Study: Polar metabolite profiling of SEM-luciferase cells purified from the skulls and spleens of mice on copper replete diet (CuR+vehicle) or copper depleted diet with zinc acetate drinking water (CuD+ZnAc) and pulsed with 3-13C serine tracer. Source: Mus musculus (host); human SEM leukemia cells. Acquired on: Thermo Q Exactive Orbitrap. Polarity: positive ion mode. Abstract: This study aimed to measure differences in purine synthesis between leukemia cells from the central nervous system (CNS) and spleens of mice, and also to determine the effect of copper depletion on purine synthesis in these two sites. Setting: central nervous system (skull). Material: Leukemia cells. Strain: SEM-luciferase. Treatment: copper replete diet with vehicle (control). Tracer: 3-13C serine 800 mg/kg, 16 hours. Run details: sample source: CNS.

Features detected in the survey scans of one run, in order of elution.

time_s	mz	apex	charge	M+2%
149	811.635	2.9e5	-	-
149	350.289	2.5e5	-	-
149	272.177	2.5e5	-	-
151	170.117	7.6e5	-	-
151	475.045	7.5e5	-	-
151	149.070	6.1e5	-	-
151	237.101	6.1e5	-	-
151	281.130	4.0e5	-	-
151	188.127	3.4e5	-	-
151	512.382	2.7e5	-	-
151	820.588	2.6e5	-	-
151	233.181	2.6e5	-	-
151	247.240	2.5e5	-	-
151	256.221	2.5e5	-	-
151	716.488	2.4e5	-	-
151	780.426	2.4e5	-	-
152	126.102	9.2e5	-	-
152	196.153	6.8e5	-	-
152	103.086	6.4e5	-	-
152	125.090	6.3e5	-	-
152	253.122	5.6e5	-	-
152	87.091	5.5e5	-	-
152	104.070	5.0e5	-	-
152	429.264	3.6e5	-	-
152	89.059	3.6e5	-	-
152	172.096	2.4e5	-	-
153	138.091	1.5e6	-	-
153	270.147	3.7e5	-	-
153	192.068	3.5e5	-	-
153	377.213	2.8e5	-	-
153	755.508	2.5e5	-	-
154	168.122	1.3e6	-	-
154	218.208	9.9e5	-	-
154	443.279	3.9e5	-	-
154	183.112	3.0e5	-	-
156	298.174	4.5e5	-	-
156	142.122	3.7e5	-	-
156	152.070	2.7e5	-	-
157	158.117	2.0e5	-	-
158	298.085	1.2e6	-	-
158	100.075	3.6e5	-	-
159	101.070	1.4e6	-	-
159	122.071	1.3e6	-	-
159	140.081	1.1e6	-	-
159	137.081	9.2e5	-	-
159	125.070	7.4e5	-	-
159	110.071	4.2e5	-	-
159	440.917	3.3e5	-	-
159	116.070	3.0e5	-	-
159	170.044	2.9e5	-	-
159	112.075	2.6e5	-	-
159	461.180	2.5e5	-	-
159	421.236	2.5e5	-	-
159	290.113	2.5e5	-	-
159	577.379	2.4e5	-	-
160	303.188	2.8e5	-	-
161	208.152	5.0e5	-	-
161	87.623	3.0e5	-	-
161	186.148	2.9e5	-	-
161	649.227	2.9e5	-	-
161	256.221	2.6e5	-	-
161	697.407	2.0e5	-	-
163	395.377	3.3e5	-	-
163	716.524	2.6e5	-	-
163	819.610	2.5e5	-	-
163	203.061	2.4e5	-	-
163	384.291	2.1e5	-	-
164	370.312	3.4e5	-	-
164	134.080	3.4e5	-	-
164	764.566	2.6e5	-	-
164	337.315	1.9e5	-	-
165	472.886	4.2e5	-	-
165	720.552	2.9e5	-	-
165	219.053	2.5e5	-	-
165	104.106	2.2e5	-	-
166	155.081	4.2e5	-	-
166	428.359	4.0e5	-	-
166	205.124	2.9e5	-	-
166	109.101	2.1e5	-	-
166	103.131	1.9e5	-	-
167	518.223	2.4e5	-	-
168	304.200	6.7e5	-	-
168	154.049	6.2e5	-	-
168	148.042	5.2e5	-	-
168	144.065	3.8e5	-	-
168	162.057	3.3e5	-	-
168	161.091	2.9e5	-	-
168	344.165	2.6e5	-	-
168	158.096	2.4e5	-	-
168	267.187	2.4e5	-	-
169	112.086	1.3e6	-	-
169	229.150	6.3e5	-	-
169	154.097	4.1e5	-	-
169	239.134	3.8e5	-	-
169	244.148	3.4e5	-	-
169	234.129	3.3e5	-	-
169	242.109	2.6e5	-	-
169	269.203	2.2e5	-	-
171	170.092	1.1e6	-	-
171	209.011	2.7e5	-	-
